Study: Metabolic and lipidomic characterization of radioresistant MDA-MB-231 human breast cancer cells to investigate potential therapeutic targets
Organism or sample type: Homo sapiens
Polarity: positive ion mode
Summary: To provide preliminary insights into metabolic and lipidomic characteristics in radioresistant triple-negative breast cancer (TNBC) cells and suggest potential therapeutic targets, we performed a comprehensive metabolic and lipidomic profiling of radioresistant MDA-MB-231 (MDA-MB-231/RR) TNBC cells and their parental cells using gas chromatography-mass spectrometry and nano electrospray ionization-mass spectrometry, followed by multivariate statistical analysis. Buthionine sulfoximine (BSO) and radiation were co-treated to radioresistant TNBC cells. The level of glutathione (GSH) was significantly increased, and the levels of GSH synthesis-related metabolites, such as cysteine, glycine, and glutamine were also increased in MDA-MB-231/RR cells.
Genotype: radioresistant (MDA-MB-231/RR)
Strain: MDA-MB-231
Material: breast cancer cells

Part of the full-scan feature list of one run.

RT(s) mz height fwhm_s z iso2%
28 600.3 1.9e4 4 - -
28 823.0 2.8e4 11 - -
28 895.9 2.5e4 14 - -
28 595.8 2.5e4 7 - -
28 1034.2 2.1e4 4 - -
28 806.1 2.0e4 8 - -
28 612.7 1.8e4 7 - -
28 592.7 3.2e4 7 - -
28 798.9 2.8e4 6 - -
28 775.0 2.6e4 2 - -
28 611.7 2.4e4 5 - -
28 609.5 2.4e4 1 - -
28 813.9 2.4e4 2 - -
28 1042.8 2.0e4 2 - -
28 1042.4 1.9e4 6 - -
28 841.3 2.6e4 2 - -
28 734.2 2.3e4 3 - -
28 1039.1 2.2e4 1 1 -
28 986.4 2.2e4 8 - -
28 1015.3 1.9e4 5 - -
28 596.5 1.8e4 1 - -
28 758.3 3.4e4 3 - -
28 744.4 2.2e4 8 - -
28 1037.3 1.9e4 1 - -
28 680.1 1.9e4 4 - -
28 625.9 1.9e4 3 - -
28 584.7 1.8e4 4 - -
29 815.0 3.0e4 14 - -
29 797.1 2.5e4 15 - -
29 825.0 2.3e4 3 - -
29 704.4 2.1e4 4 - -
29 592.7 3.3e4 10 - -
29 810.4 2.8e4 7 - -
29 985.8 2.2e4 3 - -
29 780.6 2.2e4 2 - -
29 630.8 2.0e4 5 - -
29 1054.2 1.9e4 4 - -
29 819.5 3.4e4 2 - -
29 734.8 2.9e4 2 - -
29 508.6 2.8e4 7 - -
29 721.4 2.4e4 3 - -
29 748.4 2.3e4 2 - -
29 1097.5 2.1e4 2 - -
29 774.2 1.9e4 1 - -
29 832.8 2.9e4 4 - -
29 733.8 2.8e4 5 - -
29 798.3 2.8e4 1 - -
29 774.5 2.7e4 7 - -
29 985.2 2.6e4 11 - -
29 593.5 2.4e4 3 - -
29 1168.3 2.3e4 11 - -
29 806.5 2.2e4 6 - -
29 613.2 2.2e4 1 - -
29 611.4 2.0e4 1 - -
29 721.3 2.6e4 4 - -
29 703.4 2.3e4 4 - -
29 746.1 2.3e4 3 - -
29 735.4 2.0e4 5 - -
29 824.7 2.2e4 6 - -
29 768.4 3.2e4 3 - -
29 684.1 3.1e4 3 - -
29 774.9 3.0e4 10 - -
29 747.4 2.2e4 11 - -
29 1020.0 2.0e4 2 - -
29 608.4 3.2e4 3 - -
29 732.2 2.9e4 1 - -
29 1035.1 2.8e4 5 - -
29 876.5 2.6e4 3 - -
29 625.0 2.4e4 7 - -
29 814.5 2.4e4 2 - -
29 706.5 2.3e4 8 - -
29 811.8 2.1e4 1 - -
29 813.5 2.1e4 3 - -
29 686.2 1.8e4 2 - -
30 563.0 3.3e4 1 - -
30 808.4 3.2e4 7 - -
30 640.3 2.0e4 3 - -
30 778.2 1.9e4 8 - -
30 733.7 2.8e4 3 - -
30 626.9 2.5e4 17 - -
30 1055.3 2.1e4 3 - -
30 820.6 2.1e4 2 - -
30 752.6 1.9e4 2 - -
30 564.1 2.9e4 6 - -
30 822.3 2.9e4 1 - -
30 1014.5 2.8e4 2 1 -
30 814.4 2.4e4 2 - -
30 640.8 2.3e4 2 - -
30 504.6 2.3e4 4 - -
30 1080.4 2.2e4 1 - -
30 766.4 2.1e4 6 - -
30 824.1 2.0e4 4 - -
30 894.6 1.8e4 1 - -
30 735.6 2.1e4 5 - -
30 616.8 2.0e4 5 - -
30 480.7 2.0e4 4 - -
30 827.3 1.8e4 4 - -
30 611.1 3.5e4 3 - -
30 613.0 2.8e4 6 - -
30 782.8 2.6e4 4 - -
30 591.0 2.2e4 4 - -
30 769.3 2.2e4 6 - -
30 825.7 2.2e4 9 - -
30 1062.6 2.1e4 2 - -
30 748.2 2.0e4 3 - -
30 807.7 2.0e4 1 - -
30 1055.5 1.8e4 4 - -
30 820.0 3.6e4 11 - -
30 834.1 3.0e4 1 - -
30 811.4 2.3e4 10 - -
30 485.1 2.0e4 2 - -
30 826.4 1.8e4 2 - -
30 613.4 1.8e4 3 - -
30 805.1 3.5e4 17 - -
30 823.2 3.0e4 3 - -
30 812.6 2.1e4 2 - -
30 687.0 2.0e4 8 - -
30 611.4 2.0e4 2 - -
30 1010.4 3.5e4 1 - -
30 592.7 3.3e4 9 - -
30 762.5 3.3e4 6 - -
30 578.4 3.0e4 3 - -
30 772.5 2.7e4 6 - -
30 595.6 2.5e4 7 - -
30 799.1 2.2e4 8 - -
30 896.5 2.1e4 5 - -
30 686.4 2.0e4 2 - -
30 805.8 1.9e4 1 - -
30 1169.3 1.8e4 5 - -
31 796.6 2.5e4 4 1 -
31 564.9 2.1e4 4 - -
31 809.5 1.8e4 6 - -
31 815.2 3.1e4 9 - -
31 612.1 2.5e4 9 - -
31 774.6 3.0e4 5 - -
31 810.7 2.5e4 5 - -
31 704.5 2.4e4 6 - -
31 522.7 2.1e4 8 - -
31 623.0 2.1e4 4 - -
31 797.6 2.0e4 4 - -
31 795.9 2.0e4 3 - -
31 687.7 2.0e4 1 - -
31 780.4 1.8e4 6 - -
31 719.5 2.4e4 9 - -
31 796.1 2.1e4 6 - -
31 707.3 2.0e4 1 - -
31 784.1 2.0e4 1 - -
31 766.3 1.9e4 10 1 -
31 563.2 3.2e4 8 - -
31 626.7 2.3e4 3 - -
31 1063.3 2.2e4 1 - -
31 790.3 3.0e4 4 - -
31 590.9 2.3e4 5 - -
31 600.7 2.0e4 1 - -
31 836.4 1.8e4 9 - -
31 746.5 3.5e4 9 - -
31 896.7 2.5e4 11 - -
31 598.7 2.2e4 11 - -
31 1020.3 1.9e4 2 - -
31 747.1 1.9e4 7 - -
31 562.9 2.7e4 1 - -
31 814.2 2.5e4 5 - -
31 1034.6 2.1e4 4 - -
31 826.6 2.0e4 8 - -
31 622.9 2.0e4 6 - -
31 718.7 1.9e4 1 - -
32 625.1 2.5e4 7 - -
32 703.3 2.3e4 4 - -
32 773.8 2.2e4 5 - -
32 685.1 2.1e4 4 - -
32 533.1 1.9e4 4 - -
32 750.4 1.9e4 3 1 -
32 807.3 1.8e4 2 - -
32 1013.9 2.8e4 1 1 -
32 1042.7 1.8e4 2 - -
32 508.7 3.1e4 5 1 -
32 734.6 2.7e4 1 - -
32 614.9 2.5e4 16 1 -
32 798.9 2.5e4 11 - -
32 575.9 2.3e4 7 - -
32 480.6 2.1e4 4 - -
32 768.4 2.9e4 6 - -
32 834.3 2.2e4 7 - -
32 757.9 2.2e4 5 - -
32 763.6 1.8e4 4 - -
32 1014.4 3.0e4 11 1 -
32 815.3 3.0e4 4 - -
32 895.3 2.8e4 4 - -
32 579.4 2.4e4 5 - -
32 622.5 1.9e4 6 - -
32 1040.5 1.9e4 5 - -
32 733.3 2.7e4 0 - -
32 821.0 2.4e4 12 - -
32 746.8 2.3e4 1 - -
32 773.1 2.1e4 5 - -
32 1033.9 2.1e4 9 - -
32 798.8 1.9e4 1 - -
32 1054.9 1.9e4 2 1 -
32 703.6 2.9e4 6 - -
32 608.0 2.4e4 8 - -
